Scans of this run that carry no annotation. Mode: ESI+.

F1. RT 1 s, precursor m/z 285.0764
moz = [285.076, 117.048, 259.108, 100.012, 147.072, 91.048, 123.907, 154.033, 104.046, 140.025, 232.073, 143.046]
y = [100, 6, 5, 4, 4, 4, 4, 4, 3, 3, 3, 3]

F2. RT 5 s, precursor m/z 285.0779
moz = [99.002, 125.010, 117.054, 193.089, 109.095, 143.064, 199.938, 126.010, 206.082, 105.069, 140.020, 258.096, 164.021, 115.062]
y = [100, 92, 91, 91, 85, 81, 81, 74, 74, 72, 70, 57, 55, 40]

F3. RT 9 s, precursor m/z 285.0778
moz = [285.076, 117.058, 125.011, 92.046, 91.051, 98.992, 151.965, 257.093, 107.093, 119.070, 255.800, 143.026, 116.983]
y = [100, 10, 9, 5, 4, 4, 4, 3, 2, 2, 2, 1, 1]

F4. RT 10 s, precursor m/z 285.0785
moz = [285.076, 143.067, 274.745, 112.027, 127.009, 153.060, 257.079, 113.957, 138.013, 89.034, 165.079, 207.091, 125.016, 91.045]
y = [100, 6, 5, 5, 5, 5, 5, 5, 4, 4, 3, 3, 3, 3]

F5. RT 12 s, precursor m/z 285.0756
moz = [285.079, 117.050, 127.026, 251.135, 182.036, 257.092, 125.018, 241.044, 189.965, 255.063, 119.061, 194.086, 116.041, 118.890]
y = [100, 7, 5, 3, 3, 3, 3, 2, 2, 2, 2, 2, 2, 1]

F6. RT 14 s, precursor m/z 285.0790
moz = [285.075, 125.010, 91.045, 258.064, 127.010, 192.067, 123.031, 263.960, 257.078, 138.998, 259.081, 223.133, 255.059, 166.137]
y = [100, 9, 7, 6, 5, 4, 4, 3, 3, 3, 3, 3, 3, 2]

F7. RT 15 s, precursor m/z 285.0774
moz = [285.073, 116.045, 114.027, 112.006, 178.053, 257.082, 91.048, 89.023, 126.013, 255.085, 104.048, 97.060, 124.998, 154.034]
y = [100, 7, 6, 5, 4, 4, 4, 4, 4, 4, 4, 3, 3, 3]

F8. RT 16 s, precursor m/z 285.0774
moz = [285.076, 104.059, 130.964, 91.044, 93.058, 138.015, 257.082, 142.017, 125.009, 259.092, 154.042, 118.063]
y = [100, 6, 6, 6, 6, 6, 6, 6, 5, 3, 3, 1]

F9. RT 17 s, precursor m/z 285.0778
moz = [285.076, 145.067, 220.103, 131.971, 98.997, 257.065, 135.009, 91.048, 102.114, 118.051, 128.158, 256.912, 95.100]
y = [100, 6, 4, 4, 4, 3, 3, 2, 2, 2, 2, 2, 1]

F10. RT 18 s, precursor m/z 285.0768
moz = [285.079, 118.062, 156.035, 255.077, 133.046, 125.009, 104.043, 258.098, 117.063, 151.017, 257.085, 242.049, 119.065, 283.326]
y = [100, 10, 7, 5, 5, 5, 5, 4, 4, 4, 4, 4, 3, 3]

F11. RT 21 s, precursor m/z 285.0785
moz = [285.079, 98.995, 91.052, 257.069, 154.050, 199.051, 117.061, 104.038, 101.000, 258.071, 96.992, 105.024, 193.082, 173.119]
y = [100, 9, 8, 7, 6, 5, 5, 4, 4, 4, 4, 4, 3, 3]

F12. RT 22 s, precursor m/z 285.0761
moz = [285.078, 117.062, 99.016, 89.044, 156.036, 140.009, 116.048, 118.067, 136.114, 257.071, 253.844, 166.792, 164.864, 160.177]
y = [100, 6, 5, 5, 4, 3, 3, 3, 3, 3, 2, 1, 1, 1]

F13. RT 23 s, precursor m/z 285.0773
moz = [285.075, 116.049, 259.091, 91.052, 270.050, 192.112, 113.969, 111.111, 117.054, 130.111, 165.068, 156.031, 93.027, 139.989]
y = [100, 6, 5, 5, 5, 4, 4, 4, 3, 3, 3, 2, 1, 1]

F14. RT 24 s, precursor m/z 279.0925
moz = [279.091, 121.027, 149.020, 232.806, 162.014]
y = [100, 73, 37, 6, 4]

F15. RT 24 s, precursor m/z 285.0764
moz = [285.077, 105.028, 118.069, 257.094, 104.058, 129.042, 179.036, 119.067, 255.068, 116.051, 125.913, 207.985, 143.028, 258.889]
y = [100, 7, 6, 6, 5, 4, 4, 4, 3, 2, 2, 1, 1, 1]

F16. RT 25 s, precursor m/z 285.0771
moz = [285.078, 257.090, 125.008, 258.081, 149.934, 100.989, 117.064, 204.084, 91.052, 118.058, 269.063, 257.200, 105.036, 119.096]
y = [100, 5, 4, 4, 3, 3, 3, 3, 2, 2, 2, 2, 2, 1]

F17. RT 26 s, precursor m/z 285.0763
moz = [285.076, 119.068, 90.893, 107.085, 98.992, 154.044, 125.004, 122.988, 49.069, 100.010, 257.041, 260.975, 217.909, 104.122]
y = [100, 8, 5, 4, 4, 3, 3, 3, 3, 3, 3, 2, 2, 1]

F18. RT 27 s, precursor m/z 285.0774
moz = [285.075, 125.028, 113.064, 257.075, 114.030, 89.050, 256.079, 95.017, 104.041, 119.072]
y = [100, 4, 3, 3, 3, 3, 2, 2, 2, 1]

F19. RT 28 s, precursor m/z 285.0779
moz = [285.075, 91.048, 104.046, 125.014, 117.059, 118.076, 122.993, 257.079, 222.168, 119.114, 139.001, 258.083, 194.101]
y = [100, 9, 8, 7, 7, 5, 4, 4, 3, 3, 3, 3, 2]

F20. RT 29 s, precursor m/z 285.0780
moz = [285.082, 257.079, 143.056, 98.996, 166.072, 89.035, 103.048, 163.994, 145.014, 125.004, 104.042, 74.081, 256.905]
y = [100, 8, 5, 4, 4, 4, 4, 3, 3, 3, 3, 3, 1]

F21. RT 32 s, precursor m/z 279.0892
moz = [121.028, 149.019, 173.040, 91.102]
y = [100, 74, 29, 13]

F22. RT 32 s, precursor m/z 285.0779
moz = [285.076, 257.080, 118.064, 207.086, 274.147, 127.054, 91.044, 119.073, 105.051, 259.096, 256.882]
y = [100, 5, 5, 4, 4, 4, 3, 3, 3, 3, 1]

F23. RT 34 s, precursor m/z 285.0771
moz = [285.076, 91.048, 106.033, 104.057, 118.066, 259.080, 113.029, 257.078, 116.062, 100.051, 105.111]
y = [100, 7, 4, 4, 3, 3, 3, 3, 1, 1, 1]

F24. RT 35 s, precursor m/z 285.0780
moz = [285.076, 280.858, 113.011, 148.865, 121.106, 157.074, 116.045, 256.066, 119.072, 91.046, 257.169, 118.057, 127.026]
y = [100, 6, 5, 4, 4, 4, 4, 4, 4, 3, 3, 3, 1]

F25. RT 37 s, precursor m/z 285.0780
moz = [285.076, 119.071, 117.086, 105.029, 107.085, 269.046, 118.060, 258.084, 133.970, 166.083, 100.989, 210.122, 209.114, 257.069]
y = [100, 8, 5, 4, 4, 4, 3, 3, 3, 3, 3, 3, 1, 1]

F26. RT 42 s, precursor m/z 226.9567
moz = [104.995, 209.033, 109.664]
y = [100, 13, 11]

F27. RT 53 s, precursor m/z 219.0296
moz = [102.057, 114.090, 167.945, 90.725]
y = [100, 35, 30, 22]

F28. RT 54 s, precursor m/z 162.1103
moz = [103.034, 102.083, 101.050, 102.273, 101.256, 45.305, 101.839, 122.245, 108.655, 103.194]
y = [100, 47, 35, 15, 12, 11, 9, 8, 6, 5]

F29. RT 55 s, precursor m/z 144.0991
moz = [98.093, 67.065, 52.204, 123.389, 99.591]
y = [100, 11, 9, 8, 4]

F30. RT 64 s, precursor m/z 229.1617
moz = [96.080, 114.073, 94.058, 142.093, 124.075, 106.049, 108.056, 131.982, 98.088, 135.939, 170.074, 114.963, 113.974, 157.160]
y = [100, 61, 54, 46, 33, 20, 18, 17, 14, 14, 9, 7, 6, 6]

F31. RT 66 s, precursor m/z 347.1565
moz = [347.159, 112.099, 302.015, 258.027, 111.087, 116.989, 303.033, 134.003, 288.969, 105.067, 99.087, 113.067, 101.075, 212.065]
y = [100, 20, 17, 13, 12, 10, 10, 9, 7, 6, 6, 6, 6, 6]

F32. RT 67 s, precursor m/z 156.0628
moz = [110.056, 137.068, 138.060, 112.061]
y = [100, 26, 26, 20]

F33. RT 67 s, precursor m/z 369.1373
moz = [369.136, 264.988, 280.006, 324.006, 96.914, 325.001, 270.060, 263.983, 110.086, 122.971, 265.992, 271.037, 123.051, 305.910]
y = [100, 53, 36, 35, 9, 8, 8, 7, 7, 6, 6, 6, 5, 5]

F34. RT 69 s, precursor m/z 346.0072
moz = [302.023, 112.096, 116.977, 97.069, 95.051, 303.026, 111.082, 99.087, 258.036, 299.042, 100.018, 110.029, 136.060, 143.073]
y = [100, 57, 29, 29, 23, 17, 15, 12, 12, 11, 9, 9, 9, 8]

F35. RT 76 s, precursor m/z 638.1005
moz = [293.097, 294.100, 132.063, 114.051, 347.153]
y = [100, 12, 11, 4, 3]

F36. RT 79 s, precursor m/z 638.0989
moz = [293.097, 294.103, 132.062, 295.108]
y = [100, 14, 13, 3]

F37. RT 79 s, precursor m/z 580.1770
moz = [293.094, 102.049, 114.054, 133.065, 132.065, 294.096, 235.088, 94.061, 322.990, 160.051, 99.104, 161.068, 315.044, 344.011]
y = [100, 90, 28, 21, 21, 12, 12, 12, 12, 11, 11, 11, 11, 11]

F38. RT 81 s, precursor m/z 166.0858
moz = [120.078, 103.051, 121.080, 91.049, 104.054, 107.048, 93.066, 102.043]
y = [100, 79, 11, 9, 8, 4, 4, 4]

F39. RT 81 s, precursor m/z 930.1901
moz = [293.099, 640.099, 639.108, 294.107, 638.101, 295.100, 641.120, 349.014, 648.581, 710.174, 348.075, 103.065, 331.044, 655.237]
y = [100, 85, 61, 43, 41, 41, 27, 24, 11, 9, 9, 9, 9, 8]

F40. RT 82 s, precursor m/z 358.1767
moz = [358.181, 120.075, 96.080, 99.021, 122.086, 102.033, 298.971, 317.064, 157.125, 142.029, 121.099, 295.133, 318.048, 312.014]
y = [100, 44, 32, 31, 30, 29, 24, 17, 17, 16, 15, 15, 15, 15]

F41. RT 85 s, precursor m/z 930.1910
moz = [293.098, 639.089, 640.093, 294.101, 641.105, 295.109, 638.114, 342.148, 160.048, 420.012, 614.215, 347.151, 360.173, 694.263]
y = [100, 32, 30, 29, 22, 20, 20, 5, 5, 4, 4, 4, 4, 4]

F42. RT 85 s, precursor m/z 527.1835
moz = [293.094, 102.054, 132.058, 235.084, 114.057, 345.996, 444.798, 302.015, 122.059, 400.736, 160.052, 292.095, 101.038, 269.051]
y = [100, 82, 60, 24, 16, 14, 9, 8, 8, 8, 7, 7, 6, 6]

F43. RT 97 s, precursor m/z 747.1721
moz = [358.176, 359.183, 703.191, 704.196, 102.030, 122.095, 96.074]
y = [100, 28, 17, 7, 5, 4, 3]

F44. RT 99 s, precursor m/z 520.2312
moz = [358.181, 293.099, 284.099, 294.107, 302.116, 102.046, 359.180, 444.217, 351.120, 274.072, 382.136, 131.076, 258.010, 347.031]
y = [100, 67, 47, 40, 40, 32, 32, 31, 30, 29, 29, 27, 26, 26]

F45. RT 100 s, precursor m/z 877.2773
moz = [293.095, 294.093, 295.104, 160.058, 647.420, 769.837, 617.048, 296.093, 490.196]
y = [100, 37, 24, 7, 7, 5, 4, 4, 3]

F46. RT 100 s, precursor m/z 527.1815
moz = [102.052, 293.099, 132.061, 114.052, 235.097, 103.058, 368.002, 509.070, 302.026, 353.011, 430.122, 307.109, 428.167, 436.062]
y = [100, 71, 42, 31, 13, 11, 8, 8, 6, 6, 6, 6, 6, 6]

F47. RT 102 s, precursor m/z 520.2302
moz = [520.227, 293.098, 284.115, 102.047, 266.102, 346.020, 110.088, 348.009, 350.169, 296.144, 122.056, 302.146, 383.156, 430.964]
y = [100, 44, 37, 33, 25, 21, 18, 18, 17, 14, 14, 14, 14, 14]

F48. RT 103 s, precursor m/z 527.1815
moz = [102.051, 293.095, 132.062, 114.058, 235.095, 294.090, 290.248, 156.975, 156.086, 117.974, 240.113, 394.997, 342.009, 347.017]
y = [100, 53, 24, 13, 12, 8, 5, 5, 4, 4, 4, 4, 4, 3]

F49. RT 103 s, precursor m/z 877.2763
moz = [293.096, 294.100, 295.101, 315.078, 132.072, 331.043, 237.087, 240.780]
y = [100, 37, 10, 4, 4, 3, 3, 3]

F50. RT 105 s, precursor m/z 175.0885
moz = [102.050, 93.040, 131.066, 67.240, 70.705]
y = [100, 18, 14, 7, 4]

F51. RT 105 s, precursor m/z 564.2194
moz = [520.229, 302.121, 521.236, 358.178, 284.108, 112.018, 102.038, 522.235, 94.061, 122.066, 266.111, 359.171, 502.211, 116.049]
y = [100, 32, 24, 23, 22, 11, 11, 8, 8, 7, 7, 6, 5, 5]

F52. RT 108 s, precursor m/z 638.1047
moz = [293.096, 294.102, 132.066, 594.200, 114.053]
y = [100, 15, 11, 7, 4]

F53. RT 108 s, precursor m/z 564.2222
moz = [520.234, 358.179, 284.114, 521.235, 302.123, 102.035, 94.060, 382.153, 285.117, 502.218, 122.059, 100.022, 112.018, 522.238]
y = [100, 52, 47, 25, 17, 15, 14, 13, 10, 8, 8, 7, 7, 6]

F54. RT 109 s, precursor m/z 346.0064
moz = [302.021, 112.096, 258.028, 111.090, 97.076, 303.017, 299.060, 99.092, 304.027, 300.068, 151.984, 289.092, 122.058, 95.056]
y = [100, 47, 24, 15, 15, 11, 8, 8, 8, 7, 6, 5, 5, 5]

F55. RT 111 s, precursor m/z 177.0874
moz = [102.049, 99.079, 103.058, 101.979, 135.953]
y = [100, 16, 11, 10, 8]

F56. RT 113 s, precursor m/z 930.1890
moz = [293.099, 640.099, 294.100, 639.108, 641.117, 638.082, 562.192, 349.012, 639.252, 638.181, 642.103, 351.006, 316.911, 566.012]
y = [100, 53, 48, 27, 26, 12, 11, 11, 10, 9, 9, 8, 6, 6]

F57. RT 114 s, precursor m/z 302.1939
moz = [302.195, 102.088, 123.113, 103.089, 126.047, 99.033, 119.035, 84.074, 47.949, 95.070, 173.087, 91.049]
y = [100, 57, 13, 7, 5, 4, 4, 3, 3, 3, 3, 3]

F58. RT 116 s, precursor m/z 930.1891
moz = [293.096, 294.107, 639.097, 295.101, 641.113, 638.093, 640.124, 160.047, 709.227, 584.556, 580.084, 812.169, 349.034, 643.084]
y = [100, 94, 45, 44, 33, 25, 25, 18, 15, 13, 9, 9, 8, 8]

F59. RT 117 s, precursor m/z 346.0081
moz = [302.018, 112.101, 97.072, 116.978, 346.004, 303.014, 98.074, 111.084, 155.994, 110.058, 344.194, 113.115, 159.979, 96.066]
y = [100, 84, 52, 22, 22, 17, 16, 13, 11, 11, 10, 10, 10, 10]

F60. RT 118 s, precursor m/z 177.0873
moz = [102.051, 130.063, 158.059, 115.044, 87.001, 103.034, 166.181]
y = [100, 16, 15, 13, 12, 11, 8]

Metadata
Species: Homo sapiens
Acquired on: micrOTOF-Q II
Preparation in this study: Venous blood extracted with acetonitrile-methanol (1:1); reverse phase C18 LC, electrospray positive mode on a micrOTOF-Q II.
Extract: acetonitrile-methanol (1:1)
Clinical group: COVID-19 (SARS-CoV-2), hospitalized
Material: blood
Method: reverse phase C18, ESI positive, micrOTOF-Q II
Dataset: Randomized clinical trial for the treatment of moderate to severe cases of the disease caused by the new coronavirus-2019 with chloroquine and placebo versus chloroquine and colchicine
